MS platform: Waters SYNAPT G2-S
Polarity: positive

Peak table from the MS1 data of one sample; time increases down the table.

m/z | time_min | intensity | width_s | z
260.124 | 7.18 | 8.5e2 | 11 | -
596.302 | 7.18 | 5.8e2 | 22 | -
485.233 | 7.18 | 4.4e2 | 7 | -
256.118 | 7.19 | 1.6e3 | 6 | -
265.086 | 7.19 | 5.2e2 | 7 | -
758.217 | 7.19 | 4.7e2 | 14 | -
311.126 | 7.19 | 4.3e2 | 9 | -
276.118 | 7.21 | 1.3e3 | 9 | -
213.124 | 7.21 | 6.8e2 | 17 | -
114.066 | 7.21 | 6.5e2 | 9 | -
416.160 | 7.21 | 6.0e2 | 7 | -
336.166 | 7.21 | 5.9e2 | 6 | -
383.202 | 7.21 | 5.9e2 | 10 | -
215.138 | 7.21 | 5.2e2 | 7 | -
357.166 | 7.23 | 2.0e3 | 5 | 1
275.161 | 7.23 | 1.2e3 | 6 | 1
290.152 | 7.23 | 9.7e2 | 9 | -
423.149 | 7.23 | 8.4e2 | 6 | -
299.147 | 7.23 | 7.0e2 | 5 | -
379.152 | 7.23 | 4.5e2 | 6 | -
298.101 | 7.23 | 4.4e2 | 6 | -
203.103 | 7.23 | 4.3e2 | 11 | -
296.160 | 7.24 | 2.4e3 | 8 | 1
340.064 | 7.24 | 1.8e3 | 5 | 1
268.118 | 7.24 | 1.2e3 | 5 | 1
166.097 | 7.24 | 7.8e2 | 7 | -
423.146 | 7.24 | 6.6e2 | 8 | -
251.102 | 7.24 | 5.3e2 | 17 | -
314.158 | 7.24 | 4.4e2 | 6 | -
313.052 | 7.26 | 2.0e3 | 7 | -
295.128 | 7.26 | 1.0e3 | 9 | 1
237.037 | 7.26 | 8.0e2 | 9 | -
247.128 | 7.26 | 7.4e2 | 12 | -
174.040 | 7.26 | 6.9e2 | 10 | -
192.034 | 7.26 | 5.7e2 | 7 | -
341.134 | 7.26 | 4.9e2 | 9 | -
360.202 | 7.29 | 1.2e3 | 12 | 1
585.288 | 7.29 | 8.2e2 | 13 | 1
380.154 | 7.29 | 7.2e2 | 9 | -
241.030 | 7.29 | 6.6e2 | 10 | -
501.120 | 7.29 | 5.3e2 | 7 | -
297.108 | 7.31 | 8.6e2 | 11 | -
262.104 | 7.31 | 7.8e2 | 8 | -
317.171 | 7.31 | 6.6e2 | 7 | -
517.095 | 7.31 | 6.1e2 | 19 | -
314.172 | 7.31 | 5.3e2 | 8 | -
430.176 | 7.31 | 4.7e2 | 7 | -
184.097 | 7.32 | 8.5e2 | 8 | -
138.056 | 7.32 | 5.6e2 | 8 | -
212.092 | 7.32 | 5.4e2 | 25 | -
423.195 | 7.32 | 5.1e2 | 7 | -
217.130 | 7.32 | 4.8e2 | 11 | -
218.114 | 7.34 | 1.9e3 | 7 | -
311.123 | 7.34 | 1.5e3 | 5 | 1
168.066 | 7.34 | 1.5e3 | 5 | -
362.217 | 7.34 | 1.0e3 | 6 | -
259.140 | 7.34 | 9.7e2 | 9 | -
379.150 | 7.34 | 8.2e2 | 9 | -
301.140 | 7.34 | 6.6e2 | 6 | -
242.016 | 7.34 | 6.3e2 | 6 | -
244.129 | 7.34 | 5.2e2 | 11 | -
302.160 | 7.36 | 1.4e3 | 9 | -
101.060 | 7.36 | 1.3e3 | 6 | -
422.195 | 7.36 | 1.3e3 | 9 | 1
227.092 | 7.36 | 9.7e2 | 5 | -
224.103 | 7.36 | 8.4e2 | 9 | -
322.150 | 7.36 | 7.1e2 | 12 | 1
384.188 | 7.36 | 7.0e2 | 12 | -
368.154 | 7.36 | 4.6e2 | 11 | -
224.092 | 7.38 | 4.9e2 | 17 | -
362.173 | 7.38 | 4.8e2 | 21 | -
313.141 | 7.38 | 4.7e2 | 8 | -
261.109 | 7.39 | 9.9e2 | 6 | -
335.189 | 7.39 | 9.8e2 | 7 | -
211.058 | 7.39 | 7.3e2 | 5 | -
246.110 | 7.39 | 5.3e2 | 6 | -
269.149 | 7.39 | 5.0e2 | 9 | -
190.108 | 7.41 | 1.0e3 | 11 | -
216.100 | 7.41 | 1.0e3 | 4 | -
222.097 | 7.41 | 5.5e2 | 9 | -
242.067 | 7.41 | 4.7e2 | 6 | -
258.146 | 7.41 | 4.6e2 | 6 | -
261.145 | 7.43 | 1.9e3 | 7 | 1
340.063 | 7.43 | 1.9e3 | 5 | -
291.156 | 7.43 | 1.5e3 | 9 | -
316.052 | 7.43 | 1.3e3 | 6 | -
420.034 | 7.43 | 7.2e2 | 10 | -
283.129 | 7.43 | 6.4e2 | 19 | -
260.113 | 7.43 | 5.7e2 | 8 | -
204.087 | 7.43 | 4.3e2 | 23 | -
215.139 | 7.43 | 4.3e2 | 7 | -
176.092 | 7.44 | 1.1e3 | 12 | -
237.037 | 7.44 | 1.0e3 | 6 | -
164.038 | 7.44 | 7.4e2 | 8 | -
207.048 | 7.44 | 7.4e2 | 6 | -
370.060 | 7.44 | 5.7e2 | 8 | -
285.038 | 7.44 | 5.3e2 | 10 | -
141.055 | 7.44 | 5.2e2 | 8 | -
333.171 | 7.44 | 4.9e2 | 9 | -
425.238 | 7.44 | 4.3e2 | 6 | -
